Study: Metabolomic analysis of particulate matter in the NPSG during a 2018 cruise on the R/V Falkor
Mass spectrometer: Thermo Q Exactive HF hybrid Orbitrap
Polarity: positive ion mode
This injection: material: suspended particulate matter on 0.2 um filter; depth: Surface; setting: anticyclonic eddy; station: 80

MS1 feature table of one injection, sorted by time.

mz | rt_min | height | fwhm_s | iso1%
424.254 | 2.78 | 6.2e4 | 19 | -
221.117 | 2.78 | 5.4e4 | 31 | -
381.188 | 2.78 | 4.5e4 | 7 | -
112.051 | 2.84 | 5.3e4 | 9 | -
278.211 | 2.86 | 5.5e4 | 12 | -
221.154 | 2.86 | 5.0e4 | 16 | -
228.131 | 2.87 | 5.1e4 | 8 | -
357.152 | 2.89 | 5.1e4 | 11 | -
147.080 | 2.89 | 4.7e4 | 12 | -
142.123 | 2.90 | 1.2e5 | 53 | -
351.221 | 2.90 | 5.2e4 | 5 | -
87.056 | 2.92 | 6.2e4 | 27 | -
335.978 | 2.92 | 5.9e4 | 58 | -
252.109 | 2.94 | 3.6e5 | 17 | -
103.956 | 2.94 | 6.9e4 | 174 | -
256.155 | 2.94 | 5.8e4 | 11 | -
259.118 | 2.94 | 5.1e4 | 8 | -
239.089 | 2.94 | 5.1e4 | 6 | -
281.174 | 2.95 | 4.9e4 | 9 | -
237.911 | 2.97 | 9.3e4 | 48 | -
494.296 | 2.98 | 6.0e4 | 9 | -
362.253 | 2.98 | 5.6e4 | 10 | -
136.062 | 3.00 | 1.5e5 | 19 | -
149.014 | 3.00 | 6.5e4 | 37 | -
406.280 | 3.00 | 5.8e4 | 12 | -
307.195 | 3.00 | 5.6e4 | 6 | -
203.956 | 3.00 | 5.5e4 | 19 | -
476.286 | 3.00 | 5.2e4 | 9 | -
173.117 | 3.00 | 5.1e4 | 4 | -
243.207 | 3.00 | 5.0e4 | 9 | -
140.143 | 3.00 | 4.9e4 | 12 | -
96.958 | 3.01 | 5.5e4 | 9 | -
462.270 | 3.01 | 5.4e4 | 9 | -
339.142 | 3.03 | 6.0e4 | 31 | -
411.989 | 3.04 | 6.7e4 | 18 | -
96.045 | 3.04 | 5.1e4 | 14 | -
217.007 | 3.04 | 4.8e4 | 5 | -
354.940 | 3.06 | 6.2e4 | 8 | -
216.123 | 3.09 | 6.2e4 | 38 | -
357.967 | 3.09 | 5.9e4 | 31 | -
105.045 | 3.09 | 5.7e4 | 21 | -
385.221 | 3.09 | 5.4e4 | 10 | -
128.107 | 3.09 | 5.0e4 | 6 | -
270.133 | 3.10 | 1.8e5 | 33 | -
231.123 | 3.10 | 6.5e4 | 91 | -
339.180 | 3.10 | 5.7e4 | 11 | -
313.126 | 3.10 | 5.6e4 | 27 | -
343.212 | 3.10 | 5.2e4 | 14 | -
93.045 | 3.12 | 1.9e5 | 21 | -
329.195 | 3.12 | 6.3e4 | 61 | -
154.077 | 3.14 | 1.9e5 | 15 | -
97.084 | 3.14 | 5.2e4 | 5 | -
113.071 | 3.15 | 7.7e4 | 45 | -
167.118 | 3.15 | 5.4e4 | 57 | -
89.108 | 3.17 | 5.8e4 | 7 | -
116.071 | 3.18 | 2.8e5 | 17 | -
125.079 | 3.18 | 1.0e5 | 18 | -
273.095 | 3.18 | 7.2e4 | 34 | -
319.195 | 3.18 | 6.8e4 | 27 | -
351.221 | 3.18 | 6.4e4 | 6 | -
294.155 | 3.18 | 6.2e4 | 24 | -
290.269 | 3.18 | 5.4e4 | 17 | -
350.254 | 3.18 | 5.1e4 | 5 | -
147.080 | 3.18 | 4.8e4 | 16 | -
367.173 | 3.20 | 5.5e4 | 6 | -
339.142 | 3.20 | 5.4e4 | 26 | -
307.195 | 3.21 | 6.0e4 | 19 | -
172.133 | 3.21 | 4.6e4 | 9 | -
179.143 | 3.23 | 6.5e4 | 46 | -
119.090 | 3.23 | 6.3e4 | 27 | -
330.227 | 3.23 | 6.0e4 | 29 | -
478.301 | 3.23 | 5.9e4 | 5 | -
332.243 | 3.23 | 5.1e4 | 21 | -
124.039 | 3.24 | 3.3e5 | 18 | -
154.080 | 3.24 | 1.5e5 | 14 | -
172.091 | 3.24 | 1.3e5 | 17 | -
318.155 | 3.24 | 6.2e4 | 14 | -
73.532 | 3.24 | 5.4e4 | 15 | -
111.040 | 3.24 | 5.2e4 | 5 | -
169.050 | 3.24 | 4.9e4 | 13 | -
127.033 | 3.26 | 6.1e4 | 14 | -
96.958 | 3.26 | 4.7e4 | 10 | -
424.254 | 3.29 | 6.4e4 | 27 | -
197.008 | 3.29 | 5.2e4 | 17 | -
173.117 | 3.29 | 5.2e4 | 6 | -
112.051 | 3.30 | 9.0e4 | 38 | -
464.286 | 3.30 | 7.4e4 | 68 | -
122.071 | 3.30 | 6.7e4 | 158 | -
151.148 | 3.30 | 6.7e4 | 88 | -
385.221 | 3.30 | 6.1e4 | 5 | -
161.005 | 3.30 | 4.8e4 | 7 | -
187.945 | 3.30 | 4.6e4 | 7 | -
194.067 | 3.36 | 5.6e4 | 7 | -
96.089 | 3.38 | 4.7e4 | 14 | -
139.086 | 3.39 | 7.3e4 | 30 | -
159.117 | 3.39 | 6.6e4 | 237 | -
237.111 | 3.39 | 6.4e4 | 72 | -
355.174 | 3.39 | 6.3e4 | 73 | -
87.056 | 3.39 | 4.9e4 | 8 | -
396.223 | 3.41 | 5.5e4 | 14 | -
209.102 | 3.41 | 5.4e4 | 13 | -
84.081 | 3.41 | 5.0e4 | 29 | -
278.196 | 3.42 | 7.4e4 | 213 | -
322.222 | 3.42 | 6.9e4 | 93 | -
259.118 | 3.42 | 6.3e4 | 29 | -
381.231 | 3.42 | 6.3e4 | 13 | -
309.131 | 3.42 | 5.0e4 | 8 | -
265.143 | 3.42 | 4.8e4 | 14 | -
367.173 | 3.42 | 4.8e4 | 6 | -
103.051 | 3.44 | 5.7e4 | 9 | -
105.045 | 3.44 | 4.9e4 | 7 | -
85.077 | 3.45 | 6.2e4 | 13 | -
147.092 | 3.45 | 5.1e4 | 11 | -
410.275 | 3.47 | 6.8e4 | 94 | -
251.985 | 3.47 | 6.0e4 | 5 | -
448.290 | 3.47 | 6.0e4 | 12 | -
243.207 | 3.47 | 5.4e4 | 29 | -
164.107 | 3.49 | 6.2e4 | 30 | -
181.127 | 3.50 | 2.1e5 | 20 | -
128.107 | 3.50 | 6.6e4 | 23 | -
117.103 | 3.50 | 5.5e4 | 13 | -
323.147 | 3.50 | 5.3e4 | 7 | -
315.142 | 3.50 | 5.1e4 | 5 | -
214.107 | 3.50 | 4.9e4 | 8 | -
272.092 | 3.52 | 1.6e5 | 16 | -
164.101 | 3.52 | 8.3e4 | 18 | -
169.050 | 3.52 | 6.1e4 | 24 | -
173.128 | 3.52 | 5.7e4 | 15 | -
301.126 | 3.53 | 6.9e4 | 110 | -
147.080 | 3.53 | 5.3e4 | 15 | -
330.227 | 3.58 | 6.7e4 | 72 | -
359.206 | 3.58 | 5.2e4 | 17 | -
198.113 | 3.59 | 8.2e4 | 121 | -
313.126 | 3.59 | 6.2e4 | 15 | -
184.097 | 3.59 | 5.4e4 | 8 | -
466.265 | 3.59 | 5.2e4 | 14 | -
310.186 | 3.59 | 5.1e4 | 13 | -
239.089 | 3.61 | 5.5e4 | 7 | -
353.236 | 3.61 | 4.9e4 | 10 | -
221.117 | 3.62 | 7.3e4 | 122 | -
167.143 | 3.62 | 6.4e4 | 62 | -
331.175 | 3.62 | 6.2e4 | 95 | -
143.070 | 3.62 | 5.8e4 | 73 | -
82.053 | 3.62 | 5.8e4 | 5 | -
281.174 | 3.62 | 4.9e4 | 11 | -
214.107 | 3.67 | 5.1e4 | 6 | -
140.071 | 3.67 | 5.0e4 | 11 | -
137.069 | 3.70 | 6.3e4 | 8 | -
115.087 | 3.71 | 1.5e5 | 17 | -
290.269 | 3.71 | 6.3e4 | 8 | -
228.131 | 3.71 | 5.3e4 | 7 | -
329.195 | 3.74 | 7.5e4 | 73 | -
184.105 | 3.74 | 5.8e4 | 40 | -
192.138 | 3.74 | 5.8e4 | 18 | -
396.223 | 3.76 | 6.3e4 | 34 | -
353.236 | 3.76 | 5.9e4 | 10 | -
111.056 | 3.77 | 2.0e5 | 311 | -
141.113 | 3.77 | 1.7e5 | 16 | -
398.994 | 3.77 | 8.7e4 | 107 | -
357.190 | 3.77 | 8.4e4 | 268 | -
207.138 | 3.77 | 8.2e4 | 154 | -
335.978 | 3.77 | 6.8e4 | 39 | -
216.123 | 3.77 | 6.5e4 | 100 | -
230.175 | 3.77 | 6.0e4 | 47 | -
318.155 | 3.77 | 6.0e4 | 28 | -
406.280 | 3.77 | 5.5e4 | 8 | -
358.880 | 3.80 | 7.3e4 | 19 | -
278.211 | 3.80 | 7.1e4 | 44 | -
120.033 | 3.82 | 1.5e5 | 15 | -
525.085 | 3.82 | 7.1e4 | 5 | -
362.254 | 3.82 | 6.8e4 | 56 | -
147.092 | 3.82 | 6.2e4 | 13 | -
433.094 | 3.83 | 2.5e5 | 13 | -
110.072 | 3.83 | 2.0e5 | 100 | -
151.123 | 3.83 | 1.9e5 | 447 | -
386.042 | 3.83 | 9.3e4 | 15 | -
121.030 | 3.83 | 8.8e4 | 10 | -
383.205 | 3.83 | 8.6e4 | 68 | -
167.118 | 3.83 | 7.4e4 | 72 | -
363.221 | 3.83 | 7.2e4 | 137 | -
410.275 | 3.83 | 6.2e4 | 13 | -
281.174 | 3.83 | 6.2e4 | 18 | -
197.009 | 3.83 | 5.9e4 | 13 | -
85.077 | 3.83 | 5.6e4 | 14 | -
221.154 | 3.83 | 5.4e4 | 13 | -
149.060 | 3.83 | 5.3e4 | 5 | -
185.154 | 3.85 | 7.1e4 | 150 | -
143.070 | 3.85 | 7.1e4 | 98 | -
205.122 | 3.85 | 6.7e4 | 8 | -
241.004 | 3.85 | 6.5e4 | 10 | -
251.985 | 3.85 | 5.1e4 | 8 | -
288.217 | 3.86 | 6.9e4 | 97 | -
449.089 | 3.88 | 1.0e5 | 15 | -
258.170 | 3.88 | 9.1e4 | 241 | -
264.180 | 3.88 | 8.2e4 | 290 | -
101.108 | 3.88 | 7.1e4 | 16 | -
142.123 | 3.88 | 6.7e4 | 12 | -
119.090 | 3.88 | 5.5e4 | 20 | -
183.138 | 3.89 | 7.6e4 | 218 | -
179.143 | 3.91 | 7.0e4 | 80 | -
164.107 | 3.91 | 6.0e4 | 10 | -
172.133 | 3.91 | 6.0e4 | 38 | -
139.086 | 3.91 | 5.9e4 | 65 | -
452.249 | 3.91 | 5.8e4 | 8 | -
359.206 | 3.91 | 5.7e4 | 13 | -
339.142 | 3.91 | 5.6e4 | 7 | -
240.123 | 3.92 | 7.1e4 | 115 | -
321.210 | 3.92 | 6.6e4 | 51 | -
119.069 | 3.92 | 6.1e4 | 6 | -
322.223 | 3.92 | 6.0e4 | 6 | -
169.050 | 3.92 | 5.6e4 | 10 | -
157.170 | 3.94 | 5.9e4 | 21 | -
318.155 | 3.95 | 7.4e4 | 12 | -
117.103 | 3.95 | 6.8e4 | 37 | -
406.280 | 3.95 | 5.4e4 | 5 | -
270.170 | 3.95 | 5.0e4 | 6 | -
96.045 | 3.97 | 6.9e4 | 19 | -
127.112 | 3.97 | 4.9e4 | 9 | -
243.207 | 3.98 | 6.1e4 | 11 | -
227.091 | 3.98 | 5.3e4 | 6 | -
114.066 | 4.00 | 1.4e5 | 17 | -
96.089 | 4.00 | 5.7e4 | 8 | -
196.083 | 4.02 | 1.7e5 | 16 | -
309.131 | 4.02 | 5.3e4 | 11 | -
143.082 | 4.05 | 6.9e4 | 22 | -
307.195 | 4.05 | 5.5e4 | 12 | -
97.040 | 4.06 | 6.7e4 | 11 | -
309.168 | 4.06 | 6.3e4 | 10 | -
134.090 | 4.08 | 1.5e5 | 17 | -
195.081 | 4.08 | 1.4e5 | 46 | -
180.096 | 4.08 | 7.5e4 | 14 | -
354.940 | 4.08 | 6.2e4 | 9 | -
143.154 | 4.08 | 6.1e4 | 50 | -
243.159 | 4.08 | 6.1e4 | 127 | -
135.097 | 4.09 | 8.7e4 | 21 | -
256.155 | 4.09 | 5.6e4 | 12 | -
188.942 | 4.09 | 4.9e4 | 10 | -
119.090 | 4.11 | 5.9e4 | 8 | -
105.045 | 4.11 | 5.6e4 | 12 | -
142.123 | 4.11 | 5.4e4 | 7 | -
182.109 | 4.12 | 6.7e4 | 9 | -
103.051 | 4.12 | 6.0e4 | 11 | -
147.092 | 4.12 | 5.8e4 | 12 | -
448.291 | 4.12 | 4.7e4 | 6 | -
192.138 | 4.14 | 6.3e4 | 26 | -
181.122 | 4.15 | 2.6e5 | 490 | -
137.046 | 4.15 | 8.3e4 | 20 | -
133.084 | 4.15 | 7.8e4 | 16 | -
339.142 | 4.15 | 6.2e4 | 20 | -
313.126 | 4.15 | 4.7e4 | 10 | -
265.143 | 4.15 | 4.5e4 | 7 | -
172.133 | 4.17 | 5.9e4 | 16 | -
235.133 | 4.17 | 5.4e4 | 11 | -
191.107 | 4.18 | 8.1e4 | 364 | -
168.088 | 4.21 | 6.8e4 | 8 | -
184.105 | 4.21 | 5.9e4 | 20 | -
103.087 | 4.21 | 5.3e4 | 9 | -
71.050 | 4.21 | 5.0e4 | 14 | -
281.174 | 4.23 | 5.4e4 | 5 | -
84.081 | 4.26 | 5.5e4 | 27 | -
259.154 | 4.26 | 5.0e4 | 8 | -
166.071 | 4.27 | 5.6e4 | 11 | -
119.090 | 4.27 | 5.3e4 | 29 | -
146.118 | 4.29 | 1.2e5 | 23 | -
161.999 | 4.29 | 6.1e4 | 12 | -
120.081 | 4.30 | 2.5e5 | 19 | -
122.071 | 4.30 | 6.2e4 | 71 | -
355.174 | 4.30 | 6.1e4 | 19 | -
278.211 | 4.30 | 5.9e4 | 15 | -
173.117 | 4.30 | 4.9e4 | 7 | -
166.086 | 4.32 | 3.5e5 | 29 | -
158.118 | 4.32 | 1.3e5 | 36 | -
259.118 | 4.32 | 6.6e4 | 16 | -
157.170 | 4.32 | 6.6e4 | 17 | -
332.243 | 4.32 | 6.5e4 | 35 | -
318.155 | 4.32 | 6.0e4 | 23 | -
270.170 | 4.32 | 5.7e4 | 8 | -
126.092 | 4.33 | 5.6e4 | 47 | -
174.137 | 4.35 | 1.1e5 | 20 | -
290.269 | 4.35 | 5.8e4 | 8 | -
197.008 | 4.35 | 5.6e4 | 25 | -
339.179 | 4.35 | 5.3e4 | 8 | -
359.206 | 4.35 | 5.0e4 | 8 | -
106.066 | 4.36 | 7.7e4 | 140 | -
96.045 | 4.36 | 5.3e4 | 26 | -
147.080 | 4.38 | 4.9e4 | 14 | -
154.053 | 4.39 | 3.1e5 | 12 | -
128.131 | 4.39 | 8.3e4 | 16 | -
140.143 | 4.39 | 7.5e4 | 46 | -
142.086 | 4.39 | 5.9e4 | 20 | -
309.168 | 4.39 | 5.1e4 | 14 | -
354.940 | 4.39 | 5.0e4 | 7 | -
195.027 | 4.41 | 8.2e4 | 16 | -
97.040 | 4.41 | 5.6e4 | 27 | -
265.143 | 4.41 | 5.2e4 | 12 | -
362.254 | 4.41 | 5.1e4 | 7 | -
189.073 | 4.43 | 8.6e4 | 16 | -
169.050 | 4.43 | 5.2e4 | 6 | -
149.082 | 4.43 | 4.6e4 | 18 | -
448.290 | 4.44 | 5.6e4 | 13 | -
332.243 | 4.44 | 4.6e4 | 8 | -
454.265 | 4.44 | 4.5e4 | 8 | -
214.107 | 4.44 | 4.5e4 | 5 | -
184.097 | 4.47 | 5.5e4 | 16 | -
278.211 | 4.49 | 5.9e4 | 10 | -
315.142 | 4.49 | 5.1e4 | 11 | -
317.159 | 4.49 | 5.0e4 | 11 | -
105.045 | 4.52 | 5.1e4 | 8 | -
174.022 | 4.53 | 2.7e5 | 16 | -
172.133 | 4.55 | 4.6e4 | 6 | -
171.084 | 4.56 | 5.0e4 | 5 | -
137.107 | 4.56 | 5.0e4 | 14 | -
290.269 | 4.56 | 4.5e4 | 9 | -
232.118 | 4.59 | 5.8e4 | 37 | -
359.206 | 4.59 | 5.1e4 | 10 | -
343.212 | 4.59 | 4.7e4 | 5 | -
107.967 | 4.61 | 1.3e5 | 14 | -
192.123 | 4.61 | 1.2e5 | 20 | -
285.144 | 4.61 | 7.2e4 | 17 | -
119.069 | 4.61 | 4.9e4 | 16 | -
315.301 | 4.61 | 4.6e4 | 9 | -
142.123 | 4.62 | 5.2e4 | 22 | -
113.071 | 4.64 | 5.6e4 | 15 | -
309.168 | 4.64 | 5.1e4 | 9 | -
281.174 | 4.64 | 4.9e4 | 25 | -
288.217 | 4.65 | 6.9e4 | 49 | -
184.105 | 4.65 | 5.7e4 | 20 | -
96.089 | 4.65 | 5.3e4 | 28 | -
330.227 | 4.65 | 4.9e4 | 5 | -
116.107 | 4.67 | 3.5e5 | 251 | -
209.052 | 4.67 | 6.6e4 | 8 | -
281.137 | 4.67 | 6.4e4 | 100 | -
238.108 | 4.67 | 6.2e4 | 15 | -
332.243 | 4.67 | 5.1e4 | 16 | -
243.207 | 4.67 | 5.1e4 | 15 | -
166.071 | 4.67 | 4.9e4 | 4 | -
196.109 | 4.68 | 6.3e4 | 17 | -
157.170 | 4.68 | 5.8e4 | 8 | -
339.180 | 4.68 | 5.2e4 | 20 | -
214.107 | 4.70 | 5.4e4 | 7 | -
182.118 | 4.70 | 4.9e4 | 11 | -
73.532 | 4.73 | 6.3e4 | 32 | -
278.211 | 4.73 | 5.5e4 | 6 | -
87.056 | 4.75 | 4.8e4 | 7 | -
259.118 | 4.76 | 6.4e4 | 15 | -
187.108 | 4.78 | 6.4e4 | 17 | -
339.142 | 4.78 | 5.7e4 | 16 | -
159.028 | 4.79 | 1.3e5 | 19 | -
228.098 | 4.79 | 8.5e4 | 14 | -
204.079 | 4.79 | 6.9e4 | 13 | -
116.118 | 4.82 | 6.0e4 | 25 | -
134.118 | 4.82 | 5.9e4 | 24 | -
294.155 | 4.84 | 6.2e4 | 47 | -
381.189 | 4.84 | 6.1e4 | 10 | -
315.143 | 4.84 | 6.0e4 | 16 | -
250.080 | 4.84 | 5.4e4 | 5 | -
188.092 | 4.84 | 5.3e4 | 6 | -
164.107 | 4.84 | 4.5e4 | 6 | -
362.253 | 4.85 | 6.2e4 | 24 | -
230.175 | 4.85 | 6.0e4 | 33 | -
184.097 | 4.87 | 6.4e4 | 16 | -
166.071 | 4.87 | 5.0e4 | 7 | -
214.108 | 4.87 | 4.4e4 | 12 | -
322.222 | 4.88 | 6.9e4 | 74 | -
331.175 | 4.88 | 6.2e4 | 44 | -
235.132 | 4.88 | 5.2e4 | 10 | -
259.154 | 4.88 | 4.8e4 | 6 | -
478.301 | 4.88 | 4.7e4 | 5 | -
278.196 | 4.90 | 7.2e4 | 58 | -
385.221 | 4.90 | 7.1e4 | 14 | -
359.206 | 4.90 | 5.4e4 | 10 | -
466.265 | 4.90 | 5.2e4 | 12 | -
243.207 | 4.90 | 5.2e4 | 15 | -
128.107 | 4.90 | 5.0e4 | 10 | -
165.062 | 4.91 | 7.0e4 | 29 | -
113.071 | 4.91 | 5.9e4 | 8 | -
84.081 | 4.91 | 5.1e4 | 7 | -
354.940 | 4.91 | 5.0e4 | 19 | -
143.107 | 4.91 | 4.7e4 | 5 | -
182.077 | 4.93 | 6.9e4 | 147 | -
150.077 | 4.94 | 9.6e4 | 17 | -
105.045 | 4.94 | 5.9e4 | 16 | -
243.159 | 4.96 | 5.8e4 | 11 | -
111.039 | 4.99 | 6.2e4 | 7 | -
310.186 | 5.00 | 7.3e4 | 40 | -
169.050 | 5.00 | 6.7e4 | 32 | -
184.105 | 5.00 | 6.4e4 | 20 | -
194.085 | 5.00 | 5.8e4 | 20 | -
307.195 | 5.00 | 5.8e4 | 16 | -
149.060 | 5.00 | 5.4e4 | 13 | -
227.091 | 5.00 | 5.3e4 | 5 | -
462.270 | 5.00 | 4.9e4 | 12 | -
232.118 | 5.02 | 6.1e4 | 6 | -
396.223 | 5.02 | 5.8e4 | 47 | -
339.142 | 5.03 | 5.6e4 | 8 | -
185.154 | 5.05 | 6.9e4 | 54 | -
313.126 | 5.05 | 6.7e4 | 36 | -
373.093 | 5.05 | 6.6e4 | 38 | -
221.154 | 5.05 | 6.2e4 | 7 | -
256.155 | 5.05 | 5.9e4 | 16 | -
